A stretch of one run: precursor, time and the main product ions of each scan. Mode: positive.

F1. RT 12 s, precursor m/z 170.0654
abundant (40-100%)	112.9091
less abundant (10-40%)	100.9542 / 109.4358 / 125.2192 / 157.0795
low abundance (0-10%)	107.2195 / 112.7743 / 123.6797 / 126.4318 / 164.4567

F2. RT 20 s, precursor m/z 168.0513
abundant (40-100%)	100.9534
less abundant (10-40%)	102.9483 / 122.9565
low abundance (0-10%)	101.0746 / 101.9419 / 112.9213 / 140.0646 / 146.8688 / 158.1558

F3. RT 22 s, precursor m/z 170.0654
abundant (40-100%)	102.9539
less abundant (10-40%)	114.9543 / 145.8269 / 155.8605
low abundance (0-10%)	140.9049 / 150.1112 / 154.1787 / 164.1214

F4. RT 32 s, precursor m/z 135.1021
abundant (40-100%)	103.9562 / 104.9560
less abundant (10-40%)	104.0447 / 106.0686
low abundance (0-10%)	115.0143 / 119.0925 / 131.1183

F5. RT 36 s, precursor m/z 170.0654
abundant (40-100%)	100.9528 / 133.0309
less abundant (10-40%)	130.9001 / 139.9238
low abundance (0-10%)	116.0251 / 135.0386

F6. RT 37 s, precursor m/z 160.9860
abundant (40-100%)	100.9585 / 103.0399
less abundant (10-40%)	104.9303 / 109.0241
low abundance (0-10%)	100.0358 / 101.0804 / 109.0650 / 109.8815 / 135.9582

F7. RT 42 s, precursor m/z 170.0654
abundant (40-100%)	100.9579
less abundant (10-40%)	103.9258 / 134.9047 / 136.9001
low abundance (0-10%)	113.9591 / 140.8246

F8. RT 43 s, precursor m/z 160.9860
abundant (40-100%)	107.0724 / 118.0623
less abundant (10-40%)	100.9588 / 123.9679 / 124.9606 / 126.9628 / 130.0656
low abundance (0-10%)	104.9249 / 125.0081 / 130.1020

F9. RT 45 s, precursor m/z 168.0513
abundant (40-100%)	100.9626
less abundant (10-40%)	109.7109 / 120.9538 / 151.6443 / 158.9951 / 160.3917
low abundance (0-10%)	131.2539 / 146.2757

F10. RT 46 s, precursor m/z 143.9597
abundant (40-100%)	103.0373 / 116.6599
less abundant (10-40%)	106.2500 / 108.1997 / 136.1985

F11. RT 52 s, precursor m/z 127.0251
abundant (40-100%)	102.9555
less abundant (10-40%)	101.9512 / 105.1203 / 109.0289 / 114.0807 / 121.9232 / 125.1300

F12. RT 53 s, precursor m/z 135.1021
abundant (40-100%)	104.9510
less abundant (10-40%)	103.9440 / 105.0329 / 120.0811
low abundance (0-10%)	100.9646 / 112.8765

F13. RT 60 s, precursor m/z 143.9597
abundant (40-100%)	100.9552
low abundance (0-10%)	105.2489 / 122.9749 / 131.7791 / 139.8299

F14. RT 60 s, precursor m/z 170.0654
abundant (40-100%)	100.9529
less abundant (10-40%)	101.0356 / 102.9538 / 114.0726 / 122.9485
low abundance (0-10%)	101.0803 / 109.0051 / 166.1737

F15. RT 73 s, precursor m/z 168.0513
abundant (40-100%)	102.9495 / 104.9497
less abundant (10-40%)	131.0337
low abundance (0-10%)	121.0273 / 158.8094 / 163.0764

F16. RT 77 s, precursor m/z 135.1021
abundant (40-100%)	104.9546 / 106.0623 / 121.0893
less abundant (10-40%)	107.0656 / 108.0787

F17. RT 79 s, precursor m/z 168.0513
abundant (40-100%)	102.0884 / 103.9632 / 160.9206
less abundant (10-40%)	102.9585 / 138.0982
low abundance (0-10%)	118.8957 / 132.8860 / 162.9099

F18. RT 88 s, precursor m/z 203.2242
abundant (40-100%)	100.9571 / 112.1125
less abundant (10-40%)	103.9552 / 118.0617
low abundance (0-10%)	101.0807 / 101.9684 / 102.9556 / 104.0042 / 107.0844 / 110.0693 / 116.9438 / 125.9409 / 127.1013 / 129.0136 / 129.8813 / 130.0607 / 132.9068 / 169.0028 / 190.0785

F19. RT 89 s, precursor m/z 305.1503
abundant (40-100%)	128.9959 / 143.0104 / 145.0213 / 157.0245 / 159.0237
less abundant (10-40%)	100.9655 / 101.9837 / 102.9723 / 103.9781 / 113.9851 / 114.9826 / 115.9846 / 116.8773 / 116.9918 / 118.8736 / 125.9847 / 126.9801 / 127.9960 / 129.9965 / 131.0029 / 133.0061 / 140.9948 / 141.9989 / 144.0184 / 146.0151 / 147.0217 / 152.0004 / 154.0105 / 155.0127 / 156.0140 / 169.0245 / 179.0112 / 183.0422 / 184.0492 / 185.0522 / 186.0602

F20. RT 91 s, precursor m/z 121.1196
abundant (40-100%)	106.0622

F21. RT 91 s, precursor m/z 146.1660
abundant (40-100%)	100.9573
less abundant (10-40%)	102.9616 / 126.9084 / 132.0806
low abundance (0-10%)	111.1351 / 115.9556 / 134.9931 / 142.1477

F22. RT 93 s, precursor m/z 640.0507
abundant (40-100%)	136.0614
less abundant (10-40%)	137.0691 / 212.8534 / 370.7204
low abundance (0-10%)	122.9165 / 136.1299 / 138.0632 / 167.8975 / 195.1455 / 211.7761 / 229.9810 / 238.8979 / 240.1712 / 252.8157 / 254.8748 / 261.2121 / 282.8574 / 298.9167 / 312.0477 / 314.9565 / 331.3383 / 334.0396 / 352.7539 / 368.7294 / 393.3924 / 410.0243 / 428.0645 / 454.7063 / 463.7206 / 475.8363 / 507.9775 / 530.6942 / 530.7609 / 534.8488 / 555.9628 / 570.2798

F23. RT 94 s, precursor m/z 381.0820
abundant (40-100%)	136.0586 / 150.0492 / 182.9259
less abundant (10-40%)	112.0811 / 123.0599 / 129.0999 / 147.9408 / 150.8793 / 150.9755 / 167.0752 / 174.0895 / 208.9804 / 209.9715 / 220.7772 / 229.0094 / 233.1751 / 244.1694 / 266.0153 / 326.8405 / 331.9642 / 336.0129 / 337.7044 / 372.0842

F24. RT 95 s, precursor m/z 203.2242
abundant (40-100%)	112.1134
less abundant (10-40%)	117.6030
low abundance (0-10%)	109.4238 / 122.8246 / 137.1622 / 140.6976 / 174.3228 / 176.6879 / 176.8325 / 180.5898 / 198.6603

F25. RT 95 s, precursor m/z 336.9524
abundant (40-100%)	108.0430 / 118.8633 / 158.8773 / 282.2887
less abundant (10-40%)	109.0508 / 120.0779 / 126.0741 / 140.0679 / 176.0804 / 234.2115 / 274.7710 / 292.6855
low abundance (0-10%)	141.1523 / 158.9408 / 161.9211 / 193.1338 / 201.1848 / 237.0219 / 257.1764 / 290.2197 / 300.7292 / 305.8415 / 328.3241

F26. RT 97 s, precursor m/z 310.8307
abundant (40-100%)	137.0561 / 139.0839 / 212.8568
less abundant (10-40%)	130.9022 / 231.9295 / 245.1051 / 308.6705
low abundance (0-10%)	166.0040 / 172.0399 / 203.1798 / 211.8242 / 249.0984 / 264.2187 / 278.0887

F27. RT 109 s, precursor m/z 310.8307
abundant (40-100%)	122.0587 / 124.0727 / 139.9233 / 212.8471
less abundant (10-40%)	130.0863 / 215.1517 / 217.0394 / 246.9203 / 282.3546
low abundance (0-10%)	237.7619 / 287.9513

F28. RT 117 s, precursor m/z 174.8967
abundant (40-100%)	103.0567
less abundant (10-40%)	114.2843 / 125.4825 / 131.6220 / 147.8476 / 166.3141

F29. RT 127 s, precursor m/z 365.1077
abundant (40-100%)	112.1101 / 117.9364 / 200.9221 / 202.9092 / 203.0504 / 216.8525 / 274.8514
less abundant (10-40%)	108.0782 / 175.8915 / 185.0408 / 204.0568 / 212.8400 / 223.8946 / 262.8829
low abundance (0-10%)	110.8506 / 140.9496 / 148.9601 / 177.7853 / 181.8895 / 194.9509 / 210.9458 / 218.8541 / 220.9038 / 220.9447 / 222.8941 / 227.0817 / 234.8592 / 238.8206 / 244.9234 / 252.2224 / 262.9283 / 266.1472 / 285.1606 / 324.8610 / 333.1545 / 356.9681

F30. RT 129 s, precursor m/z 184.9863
abundant (40-100%)	100.9605 / 102.9409 / 104.9258
less abundant (10-40%)	101.9562 / 103.1176 / 142.0771
low abundance (0-10%)	103.0061 / 104.9892 / 105.0504 / 150.0184 / 157.1953

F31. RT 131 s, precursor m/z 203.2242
abundant (40-100%)	102.9440 / 112.1142
less abundant (10-40%)	100.9579 / 100.9930 / 101.9617 / 103.0070 / 104.9417 / 115.9661 / 116.0558 / 117.0556 / 118.0630 / 121.9557 / 127.0520 / 128.0225 / 134.0571 / 138.8847
low abundance (0-10%)	101.0324 / 103.0694 / 115.0498 / 116.0869 / 125.0981 / 128.8554 / 136.8926 / 162.8773

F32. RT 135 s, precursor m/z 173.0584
abundant (40-100%)	102.9398 / 142.9249
less abundant (10-40%)	103.0019 / 103.9405 / 128.0552
low abundance (0-10%)	148.9915 / 149.1785

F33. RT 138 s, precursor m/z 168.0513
abundant (40-100%)	101.9936 / 102.9415 / 105.0282 / 120.9501 / 142.9243
less abundant (10-40%)	104.9376 / 162.0529
low abundance (0-10%)	106.8848 / 134.0228 / 161.1942

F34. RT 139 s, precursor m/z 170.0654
abundant (40-100%)	102.9437 / 103.0059 / 114.9556 / 136.8943
less abundant (10-40%)	105.0164 / 111.0883 / 118.0557 / 135.1007 / 138.8938

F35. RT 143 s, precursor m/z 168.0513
abundant (40-100%)	102.9421
less abundant (10-40%)	100.9504 / 120.9518 / 127.9263
low abundance (0-10%)	125.1676 / 126.1607 / 149.9083 / 154.8472 / 155.8541

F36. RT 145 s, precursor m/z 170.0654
abundant (40-100%)	102.9432
less abundant (10-40%)	101.9972 / 103.1048 / 119.9031 / 119.9553 / 122.9129 / 124.9382 / 136.8899 / 138.8832
low abundance (0-10%)	103.0685 / 104.0668 / 104.0859 / 142.9296 / 155.8443

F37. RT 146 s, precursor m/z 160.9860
abundant (40-100%)	102.9420
less abundant (10-40%)	100.9565 / 103.9453 / 121.9579
low abundance (0-10%)	101.0113 / 101.1254 / 103.0014 / 103.0633 / 146.0915 / 159.0243

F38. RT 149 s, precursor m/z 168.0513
abundant (40-100%)	102.9441
less abundant (10-40%)	105.0288 / 134.8914
low abundance (0-10%)	120.9494 / 142.1158 / 157.1926 / 161.8829

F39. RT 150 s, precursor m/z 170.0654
abundant (40-100%)	102.9446
less abundant (10-40%)	100.9877 / 118.9234 / 136.8955
low abundance (0-10%)	100.0534 / 104.9672 / 118.9597 / 142.9198

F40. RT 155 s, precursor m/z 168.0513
abundant (40-100%)	102.9414 / 138.9085
less abundant (10-40%)	100.9321 / 134.8924 / 142.9238
low abundance (0-10%)	104.9336 / 106.0643 / 112.8727 / 124.9600 / 126.0277 / 130.0323 / 139.0526 / 142.9668 / 147.8966 / 162.0671

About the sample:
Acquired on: 6530 QTOF/MS
Run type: blank
Data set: sildenafil citrate in vitro metabolism data at human, rat, mouse, monkey, dog microsome
